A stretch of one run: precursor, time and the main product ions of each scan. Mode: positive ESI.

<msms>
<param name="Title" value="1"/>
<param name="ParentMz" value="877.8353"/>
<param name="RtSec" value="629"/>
<mzs>578.5162 603.5250 577.5106 604.5291 579.5242 580.5277 576.5067 602.5220 860.7666 575.5015 601.5152 605.5406 606.5424 842.7513 874.9686 265.2488 264.2415 263.2365 266.2568 340.2940 314.2776 339.2883 240.2404 239.2359 859.7667</mzs>
<intensities>100.0 91.1 90.9 80.9 77.7 59.5 46.8 45.0 24.6 12.2 9.9 6.5 5.3 4.0 3.4 2.7 2.6 2.5 1.9 1.5 1.4 1.2 1.1 1.0 1.0</intensities>
</msms>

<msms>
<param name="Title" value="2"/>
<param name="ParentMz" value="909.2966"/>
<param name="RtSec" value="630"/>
<mzs>909.2925 606.8491 605.8366 607.8537 604.8344 608.8577 609.8674 603.5259 605.5385 602.5193 610.8732 604.5338 601.5149 611.8732 600.5087 612.8876 579.5272 613.9150 885.7875 599.5104 628.5242 627.5095 626.5171 340.2895 629.5314 902.8149 891.8030 607.5688</mzs>
<intensities>100.0 18.6 17.6 17.1 14.1 13.0 12.5 10.4 8.5 8.4 8.4 8.2 6.9 4.3 3.4 2.6 1.6 1.3 1.3 1.2 1.2 1.1 1.1 1.1 1.1 1.0 0.9 0.8</intensities>
</msms>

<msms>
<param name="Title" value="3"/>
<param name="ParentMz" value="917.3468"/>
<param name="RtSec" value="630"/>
<mzs>612.8839 917.3418 613.8909 611.8786 614.8939 610.8959 914.3990 59.0630</mzs>
<intensities>100.0 92.5 70.7 14.2 8.3 2.0 1.5 1.3</intensities>
</msms>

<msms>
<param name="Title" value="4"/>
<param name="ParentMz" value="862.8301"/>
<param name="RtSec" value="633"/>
<mzs>563.5020 589.5181 603.5339 565.5183 577.5179 575.5025 591.5323 561.4871 845.7543 860.0132 549.4850 551.5009 265.2530 263.2368 313.2745 617.5489 339.2890 605.5510 827.7465 239.2373</mzs>
<intensities>100.0 79.1 49.7 47.7 47.6 45.6 9.9 7.4 6.9 2.6 2.5 2.4 2.1 1.8 1.5 1.4 1.2 1.1 1.1 1.1</intensities>
</msms>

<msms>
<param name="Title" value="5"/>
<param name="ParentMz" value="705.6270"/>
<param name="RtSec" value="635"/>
<mzs>705.6265 369.3515 59.0627 233.2311 287.2715 243.2135 161.1344 147.1176 184.0756 259.2393 257.2245 203.1867 369.3788 215.1746 287.2842 261.2588 135.1162 163.1498 191.1851 189.1615 245.2326 111.1134 195.0334 175.1495 121.0994 257.2434 201.1549 179.1774</mzs>
<intensities>100.0 67.6 29.1 11.7 8.1 8.0 7.9 6.1 6.0 4.9 4.9 3.7 3.6 3.4 3.2 3.0 3.0 2.7 2.6 2.6 2.2 2.0 2.0 1.8 1.5 1.5 1.3 1.2</intensities>
</msms>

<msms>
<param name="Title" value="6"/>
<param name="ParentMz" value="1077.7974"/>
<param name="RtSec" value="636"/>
<mzs>1077.8031 883.7637 195.0363 882.7625 217.0184 578.5023 881.7494 116.9684 876.8120 877.8232 907.7688 369.3442 958.7433 932.7889 184.0731 1017.7361</mzs>
<intensities>100.0 92.7 53.5 30.3 7.9 5.9 3.4 3.0 3.0 2.9 2.3 2.0 1.9 1.8 1.0 1.0</intensities>
</msms>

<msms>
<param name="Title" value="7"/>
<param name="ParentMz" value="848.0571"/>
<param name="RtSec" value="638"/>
<mzs>575.4989 551.4972 550.4950 549.4854 574.4912 603.5315 576.5109 548.4854 577.5157 602.5139 601.5082 552.5032 830.8471 573.4876 549.5067 547.4763 263.2272 239.2355 577.5463 237.2130 601.5443 573.4979 602.6243 830.7250 574.2518 163.1544 831.7290 830.8105</mzs>
<intensities>100.0 44.9 40.8 35.0 23.4 20.1 16.5 15.6 15.4 13.3 10.7 8.5 6.3 6.0 5.6 5.6 5.1 4.8 4.7 4.3 3.8 3.7 3.1 3.0 3.0 2.8 2.7 2.7</intensities>
</msms>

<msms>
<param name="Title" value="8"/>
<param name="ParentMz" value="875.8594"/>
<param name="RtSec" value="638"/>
<mzs>602.5203 576.5046 578.5196 577.5175 601.5150 575.5011 603.5312 858.7574 604.5385 263.2379 840.7462 265.2524 313.2732 579.5294</mzs>
<intensities>100.0 89.4 83.5 67.1 47.0 46.7 21.6 17.3 7.9 3.2 3.0 2.1 1.8 1.7</intensities>
</msms>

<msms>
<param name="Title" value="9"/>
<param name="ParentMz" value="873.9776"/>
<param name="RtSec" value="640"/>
<mzs>576.5065 575.4985 600.5077 856.7424 599.4967 577.5190 601.5188 574.5924 574.4885 578.5200 602.5201 856.8544 838.7223 576.6055 551.5048 573.4936 263.2330 252.2690 600.6071 552.4937 815.6602 815.7086 313.2755 319.2622 856.7958</mzs>
<intensities>100.0 84.3 59.9 39.1 35.1 27.1 24.8 23.8 22.6 20.9 14.2 13.3 8.4 8.2 5.7 5.4 5.0 4.8 4.6 4.5 4.4 4.4 4.4 3.3 3.0</intensities>
</msms>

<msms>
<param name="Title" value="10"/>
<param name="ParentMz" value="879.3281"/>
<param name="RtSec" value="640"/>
<mzs>579.5237 578.5204 605.5399 604.5365 577.5150 580.5283 606.5429 603.5318 581.5387 576.5052 861.7799 582.5469 862.7794 265.2516 266.2547 575.4985 607.5527</mzs>
<intensities>100.0 82.4 65.8 47.0 29.0 26.7 17.2 13.0 6.3 5.0 3.8 1.6 1.5 1.5 1.5 1.3 1.1</intensities>
</msms>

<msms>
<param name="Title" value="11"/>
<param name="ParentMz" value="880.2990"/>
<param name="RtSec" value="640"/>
<mzs>579.5236 580.5283 606.5409 605.5393 578.5172 604.5358 577.5154 581.5331 607.5468 582.5438 862.7886 603.5314 576.5038 266.2539 265.2559 876.9925 608.5600 549.4973 342.2973 240.2399 339.2906</mzs>
<intensities>100.0 85.4 69.4 66.7 63.3 28.6 17.2 13.9 9.1 5.0 4.6 4.0 3.8 3.1 3.0 1.8 1.8 1.1 1.1 1.0 1.0</intensities>
</msms>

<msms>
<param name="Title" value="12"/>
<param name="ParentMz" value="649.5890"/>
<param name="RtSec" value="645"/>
<mzs>649.5890 369.3516 361.3082 373.3079 81.0704 347.2908 313.2848 301.2918 243.2139 387.3205 189.1624 287.2709 441.3838 647.5012 161.1301 333.2750 401.3407 135.1156 233.2279 375.3261 307.2618 147.1159 203.1806 229.1944 321.2811 163.1494 95.0861 455.3925</mzs>
<intensities>100.0 23.5 12.3 7.0 2.5 1.9 1.8 1.7 1.5 1.4 1.3 1.3 1.1 1.0 0.9 0.9 0.9 0.9 0.9 0.9 0.8 0.8 0.8 0.8 0.8 0.8 0.8 0.7</intensities>
</msms>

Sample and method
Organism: Homo sapiens
Method: positive mode QTOF
Clinical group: bipolar disorder (type I)
Material: fasted plasma
Study: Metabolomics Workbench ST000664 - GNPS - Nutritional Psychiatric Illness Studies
